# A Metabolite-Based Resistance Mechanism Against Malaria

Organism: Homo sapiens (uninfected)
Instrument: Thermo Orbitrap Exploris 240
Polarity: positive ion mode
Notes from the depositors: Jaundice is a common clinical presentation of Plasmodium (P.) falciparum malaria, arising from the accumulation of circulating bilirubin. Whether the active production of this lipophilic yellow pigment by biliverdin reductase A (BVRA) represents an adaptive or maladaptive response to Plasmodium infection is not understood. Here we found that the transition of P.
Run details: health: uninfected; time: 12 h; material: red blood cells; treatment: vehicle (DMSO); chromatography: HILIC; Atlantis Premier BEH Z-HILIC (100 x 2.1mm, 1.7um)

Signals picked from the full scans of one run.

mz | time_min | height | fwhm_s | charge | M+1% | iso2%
836.3309 | 16.49 | 1.9e5 | 16 | - | - | -
722.5248 | 16.49 | 1.9e5 | 12 | - | - | -
837.0521 | 16.49 | 1.7e5 | 5 | - | - | -
896.3483 | 16.49 | 1.4e5 | 10 | - | - | -
721.4302 | 16.50 | 5.8e5 | 28 | - | - | -
839.3852 | 16.50 | 3.8e5 | 6 | 3 | 76 | -
891.4690 | 16.50 | 3.1e5 | 52 | - | - | -
846.8296 | 16.50 | 3.0e5 | 11 | - | - | -
888.8796 | 16.50 | 2.7e5 | 12 | - | - | -
762.2478 | 16.50 | 2.4e5 | 9 | - | - | -
794.4737 | 16.50 | 2.2e5 | 12 | - | - | -
796.5800 | 16.50 | 2.2e5 | 23 | - | - | -
892.8793 | 16.50 | 2.1e5 | 17 | - | - | -
895.5824 | 16.50 | 2.0e5 | 9 | - | - | -
885.9637 | 16.50 | 1.5e5 | 6 | - | - | -
837.9414 | 16.52 | 3.7e5 | 7 | 3 | 83 | -
723.2397 | 16.52 | 3.5e5 | 42 | - | - | -
794.9988 | 16.52 | 3.0e5 | 8 | - | - | -
882.4074 | 16.52 | 2.2e5 | 11 | - | - | -
850.6145 | 16.52 | 2.0e5 | 12 | - | - | -
896.8192 | 16.52 | 1.8e5 | 14 | - | - | -
892.7045 | 16.52 | 1.7e5 | 8 | - | - | -
758.8517 | 16.52 | 1.4e5 | 6 | - | - | -
798.9983 | 16.53 | 5.0e5 | 9 | - | - | -
721.4783 | 16.53 | 4.1e5 | 14 | - | - | -
885.4659 | 16.53 | 2.8e5 | 11 | - | - | -
894.2308 | 16.53 | 2.7e5 | 30 | - | - | -
887.4073 | 16.53 | 2.5e5 | 11 | - | - | -
754.4980 | 16.53 | 2.0e5 | 7 | - | - | -
796.7375 | 16.55 | 4.5e5 | 28 | - | - | -
857.7680 | 16.55 | 3.4e5 | 8 | - | - | -
755.1995 | 16.55 | 2.9e5 | 6 | - | - | -
805.6340 | 16.55 | 2.8e5 | 17 | - | - | -
795.3676 | 16.55 | 2.3e5 | 8 | - | - | -
801.8919 | 16.55 | 2.0e5 | 9 | - | - | -
849.1056 | 16.55 | 1.3e5 | 8 | - | - | -
844.7191 | 16.56 | 4.1e5 | 18 | - | - | -
889.1748 | 16.56 | 3.5e5 | 3 | - | - | -
795.2621 | 16.56 | 3.2e5 | 6 | - | - | -
795.5786 | 16.56 | 2.6e5 | 17 | - | - | -
891.5275 | 16.56 | 2.5e5 | 8 | - | - | -
756.2999 | 16.56 | 2.1e5 | 6 | - | - | -
759.0995 | 16.56 | 2.0e5 | 8 | - | - | -
756.2493 | 16.56 | 1.8e5 | 5 | - | - | -
888.4680 | 16.56 | 1.8e5 | 9 | - | - | -
887.3480 | 16.58 | 3.9e5 | 6 | - | - | -
794.1551 | 16.58 | 3.2e5 | 3 | - | - | -
794.5779 | 16.58 | 2.7e5 | 6 | - | - | -
887.5274 | 16.58 | 2.4e5 | 12 | - | - | -
885.4095 | 16.58 | 2.3e5 | 18 | 2 | 68 | -
895.4667 | 16.58 | 2.2e5 | 7 | - | - | -
847.9967 | 16.58 | 1.7e5 | 17 | - | - | -
889.2323 | 16.60 | 2.8e5 | 7 | - | - | -
795.4723 | 16.60 | 2.6e5 | 9 | - | - | -
794.5259 | 16.60 | 2.2e5 | 9 | - | - | -
837.4425 | 16.60 | 2.1e5 | 9 | - | - | -
801.3647 | 16.60 | 2.0e5 | 16 | - | - | -
794.8940 | 16.61 | 3.6e5 | 11 | - | - | -
805.7407 | 16.61 | 2.4e5 | 7 | - | - | -
759.8483 | 16.61 | 2.0e5 | 10 | - | - | -
845.2745 | 16.61 | 1.9e5 | 11 | 2 | 108 | -
801.1028 | 16.61 | 1.8e5 | 6 | - | - | -
844.8870 | 16.63 | 6.2e5 | 6 | 1 | 30 | -
813.1625 | 16.63 | 3.3e5 | 17 | - | - | -
802.2603 | 16.63 | 2.7e5 | 10 | - | - | -
846.1062 | 16.64 | 2.6e5 | 7 | - | - | -
896.5242 | 16.64 | 2.6e5 | 10 | - | - | -
848.3264 | 16.64 | 2.0e5 | 11 | - | - | -
887.7617 | 16.64 | 1.3e5 | 8 | - | - | -
758.3000 | 16.66 | 5.4e5 | 19 | - | - | -
759.6504 | 16.66 | 4.6e5 | 17 | - | - | -
800.2619 | 16.66 | 3.5e5 | 8 | - | - | -
758.1004 | 16.66 | 3.0e5 | 23 | - | - | -
839.6095 | 16.66 | 3.0e5 | 9 | - | - | -
837.3855 | 16.66 | 1.9e5 | 6 | 2 | 137 | -
795.8410 | 16.66 | 1.7e5 | 6 | - | - | -
758.4000 | 16.67 | 5.2e5 | 5 | - | - | -
894.7603 | 16.67 | 3.9e5 | 12 | - | - | -
892.5282 | 16.67 | 3.7e5 | 17 | - | - | -
850.1676 | 16.67 | 3.5e5 | 27 | - | - | -
891.4101 | 16.67 | 3.2e5 | 20 | - | - | -
847.4404 | 16.67 | 3.0e5 | 12 | - | - | -
805.8415 | 16.67 | 2.9e5 | 11 | - | - | -
893.8788 | 16.67 | 2.7e5 | 6 | - | - | -
795.6836 | 16.67 | 2.6e5 | 11 | - | - | -
849.3299 | 16.67 | 2.4e5 | 11 | - | - | -
886.4084 | 16.67 | 2.3e5 | 19 | - | - | -
836.9954 | 16.67 | 2.0e5 | 6 | - | - | -
798.5254 | 16.69 | 6.1e5 | 9 | - | - | -
850.2232 | 16.69 | 5.2e5 | 13 | - | - | -
799.6309 | 16.69 | 5.1e5 | 11 | - | - | -
798.6317 | 16.69 | 5.1e5 | 12 | - | - | -
758.6002 | 16.69 | 4.6e5 | 10 | - | - | -
800.4720 | 16.69 | 4.5e5 | 19 | - | - | -
842.9992 | 16.69 | 4.4e5 | 23 | - | - | -
800.8407 | 16.69 | 3.7e5 | 15 | 1 | 68 | -
760.4498 | 16.69 | 3.6e5 | 9 | - | - | -
798.6841 | 16.69 | 3.6e5 | 30 | - | - | -
843.0540 | 16.69 | 2.6e5 | 22 | - | - | -
723.0959 | 16.69 | 1.7e5 | 11 | - | - | -
841.9451 | 16.70 | 4.6e5 | 6 | - | - | -
891.7035 | 16.70 | 4.6e5 | 13 | - | - | -
800.3138 | 16.70 | 4.1e5 | 17 | - | - | -
760.5492 | 16.70 | 3.9e5 | 17 | - | - | -
758.1997 | 16.70 | 3.8e5 | 22 | - | - | -
759.7001 | 16.70 | 3.5e5 | 16 | - | - | -
894.8206 | 16.70 | 3.4e5 | 10 | - | - | -
760.4991 | 16.70 | 3.3e5 | 12 | - | - | -
803.3651 | 16.70 | 3.3e5 | 12 | - | - | -
846.2743 | 16.70 | 3.2e5 | 14 | - | - | -
845.0526 | 16.70 | 3.0e5 | 18 | - | - | -
722.4296 | 16.70 | 3.0e5 | 17 | - | - | -
843.1641 | 16.70 | 2.8e5 | 17 | - | - | -
723.6189 | 16.70 | 1.8e5 | 15 | - | - | -
73.5317 | 16.70 | 1.5e5 | 6 | - | - | -
758.2503 | 16.72 | 4.4e5 | 5 | - | - | -
805.6856 | 16.72 | 4.1e5 | 10 | - | - | -
800.4194 | 16.72 | 4.0e5 | 14 | - | - | -
893.5860 | 16.72 | 3.8e5 | 27 | - | - | -
851.4415 | 16.72 | 3.8e5 | 11 | - | - | -
337.9689 | 16.72 | 3.8e5 | 8 | - | - | -
798.7885 | 16.72 | 2.6e5 | 8 | - | - | -
801.6295 | 16.72 | 2.6e5 | 8 | - | - | -
896.4069 | 16.72 | 2.5e5 | 10 | - | - | -
892.6443 | 16.72 | 2.4e5 | 11 | - | - | -
803.1546 | 16.72 | 2.4e5 | 4 | - | - | -
801.9461 | 16.72 | 2.1e5 | 7 | - | - | -
849.1053 | 16.72 | 1.8e5 | 8 | - | - | -
155.0299 | 16.73 | 6.0e5 | 9 | - | - | -
128.0190 | 16.73 | 5.9e5 | 10 | - | - | -
223.9886 | 16.73 | 5.4e5 | 9 | - | - | -
800.6827 | 16.73 | 5.4e5 | 6 | 1 | 52 | -
758.5003 | 16.73 | 5.3e5 | 12 | - | - | -
758.3495 | 16.73 | 4.9e5 | 11 | - | - | -
797.8938 | 16.73 | 4.7e5 | 12 | - | - | -
845.2207 | 16.73 | 4.3e5 | 14 | 2 | 62 | -
794.9989 | 16.73 | 4.0e5 | 5 | 1 | 76 | -
896.0563 | 16.73 | 3.7e5 | 9 | - | - | -
885.7424 | 16.73 | 3.6e5 | 9 | - | - | -
892.4695 | 16.73 | 3.5e5 | 24 | - | - | -
848.8286 | 16.73 | 3.2e5 | 7 | - | - | -
894.9376 | 16.73 | 3.1e5 | 13 | 1 | 86 | -
851.3862 | 16.73 | 2.8e5 | 5 | - | - | -
846.4949 | 16.73 | 2.7e5 | 6 | - | - | -
763.8982 | 16.73 | 2.5e5 | 6 | - | - | -
843.2210 | 16.73 | 2.2e5 | 13 | - | - | -
192.0615 | 16.73 | 2.1e5 | 8 | - | - | -
842.1651 | 16.75 | 5.5e5 | 19 | - | - | -
797.9992 | 16.75 | 5.5e5 | 23 | - | - | -
800.5244 | 16.75 | 4.5e5 | 16 | 1 | 53 | -
839.4413 | 16.75 | 4.3e5 | 15 | - | - | -
796.1047 | 16.75 | 4.1e5 | 21 | - | - | -
847.6624 | 16.75 | 3.8e5 | 6 | - | - | -
894.4078 | 16.75 | 3.7e5 | 18 | - | - | -
846.3850 | 16.75 | 3.7e5 | 12 | 1 | 78 | -
894.4670 | 16.75 | 3.4e5 | 21 | - | - | -
172.1328 | 16.75 | 3.3e5 | 162 | - | - | -
894.6423 | 16.75 | 3.2e5 | 17 | - | - | -
794.9459 | 16.75 | 3.1e5 | 16 | - | - | -
805.3112 | 16.75 | 2.7e5 | 7 | - | - | -
848.9963 | 16.75 | 2.6e5 | 10 | 1 | 68 | -
888.8201 | 16.75 | 2.4e5 | 17 | - | - | -
896.1713 | 16.75 | 2.2e5 | 7 | - | - | -
859.6659 | 16.75 | 2.1e5 | 7 | - | - | -
423.9543 | 16.75 | 2.0e5 | 5 | - | - | -
802.9420 | 16.75 | 2.0e5 | 9 | - | - | -
847.9414 | 16.75 | 2.0e5 | 18 | - | - | -
756.6489 | 16.75 | 1.6e5 | 5 | - | - | -
758.1495 | 16.76 | 5.8e5 | 7 | 2 | 85 | -
798.5781 | 16.76 | 5.3e5 | 6 | - | - | -
890.0573 | 16.76 | 4.6e5 | 27 | - | - | -
844.0545 | 16.76 | 4.6e5 | 14 | - | - | -
845.1091 | 16.76 | 4.5e5 | 15 | - | - | -
241.9993 | 16.76 | 4.0e5 | 10 | - | - | -
889.4670 | 16.76 | 3.0e5 | 25 | - | - | -
895.9949 | 16.76 | 2.7e5 | 7 | - | - | -
802.8915 | 16.76 | 2.7e5 | 5 | - | - | -
171.0431 | 16.76 | 2.4e5 | 6 | - | - | -
839.5529 | 16.78 | 4.3e5 | 9 | 2 | 70 | -
850.1108 | 16.78 | 4.1e5 | 12 | - | - | -
800.7347 | 16.78 | 4.1e5 | 19 | - | - | -
228.1953 | 16.78 | 4.0e5 | 185 | - | - | -
894.7031 | 16.78 | 3.7e5 | 6 | - | - | -
845.3859 | 16.78 | 3.6e5 | 13 | - | - | -
842.0549 | 16.78 | 3.3e5 | 12 | - | - | -
849.1631 | 16.78 | 3.1e5 | 8 | - | - | -
760.6993 | 16.78 | 2.8e5 | 8 | - | - | -
759.7510 | 16.78 | 2.7e5 | 25 | - | - | -
760.5989 | 16.78 | 2.3e5 | 26 | - | - | -
801.7860 | 16.78 | 2.1e5 | 15 | - | - | -
888.7617 | 16.78 | 1.9e5 | 15 | - | - | -
893.4101 | 16.79 | 6.0e5 | 13 | - | - | -
838.9984 | 16.79 | 5.6e5 | 4 | 1 | 73 | -
842.9435 | 16.79 | 5.1e5 | 17 | - | - | -
896.2896 | 16.79 | 4.0e5 | 8 | - | - | -
799.7353 | 16.79 | 3.8e5 | 19 | - | - | -
802.6253 | 16.79 | 2.6e5 | 8 | - | - | -
889.4099 | 16.79 | 1.9e5 | 7 | - | - | -
844.9425 | 16.81 | 5.2e5 | 6 | - | - | -
800.6308 | 16.81 | 4.9e5 | 18 | - | - | -
